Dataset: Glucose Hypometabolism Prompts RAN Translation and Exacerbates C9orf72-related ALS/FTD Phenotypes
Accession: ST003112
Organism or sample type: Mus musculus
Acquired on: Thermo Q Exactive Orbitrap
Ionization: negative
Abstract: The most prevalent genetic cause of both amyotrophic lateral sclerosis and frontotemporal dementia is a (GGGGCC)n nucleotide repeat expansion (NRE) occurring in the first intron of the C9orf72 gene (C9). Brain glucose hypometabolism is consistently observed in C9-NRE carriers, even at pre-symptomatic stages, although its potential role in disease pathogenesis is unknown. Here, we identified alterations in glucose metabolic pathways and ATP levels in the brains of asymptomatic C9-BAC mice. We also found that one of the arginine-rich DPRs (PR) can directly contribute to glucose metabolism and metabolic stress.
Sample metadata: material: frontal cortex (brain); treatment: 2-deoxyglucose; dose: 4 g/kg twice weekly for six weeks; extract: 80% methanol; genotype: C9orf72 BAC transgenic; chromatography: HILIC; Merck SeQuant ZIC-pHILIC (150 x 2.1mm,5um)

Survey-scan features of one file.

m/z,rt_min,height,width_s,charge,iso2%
281.051,8.10,4.4e5,26,-,-
289.985,8.10,1.7e5,21,-,-
92.032,8.10,1.0e5,12,-,-
101.061,8.10,1.0e5,35,-,-
187.001,8.10,9.2e4,12,-,-
222.016,8.10,8.5e4,17,-,-
115.040,8.12,3.8e5,317,-,-
479.206,8.12,2.1e5,14,-,-
262.989,8.12,8.4e4,10,-,-
179.955,8.12,7.7e4,18,-,-
300.112,8.12,7.0e4,14,-,-
194.045,8.12,6.8e4,7,-,-
321.099,8.14,2.3e5,12,-,-
259.058,8.14,1.9e5,20,-,-
228.000,8.14,1.1e5,31,-,-
372.116,8.14,9.7e4,13,-,-
539.240,8.14,7.6e4,11,-,-
131.057,8.16,3.5e5,12,-,-
419.186,8.16,7.9e4,11,-,-
282.054,8.16,6.9e4,11,-,-
385.025,8.16,6.1e4,10,-,-
192.033,8.16,5.3e4,11,-,-
320.103,8.16,5.2e4,8,-,-
83.025,8.16,4.8e4,123,-,-
89.034,8.18,2.4e5,20,-,-
217.035,8.18,2.0e5,10,-,-
283.033,8.18,1.0e5,10,-,-
228.009,8.18,8.5e4,20,-,-
261.055,8.18,7.9e4,18,-,-
693.275,8.18,7.1e4,11,-,-
152.035,8.18,6.5e4,19,-,-
209.012,8.18,5.3e4,18,-,-
509.217,8.18,4.9e4,6,-,-
307.078,8.18,4.6e4,10,-,-
611.272,8.20,3.8e5,10,1,-
310.053,8.20,1.6e5,12,-,-
558.213,8.20,1.5e5,11,1,-
115.003,8.20,1.3e5,18,-,-
337.089,8.20,8.7e4,12,-,-
283.042,8.20,7.9e4,13,-,-
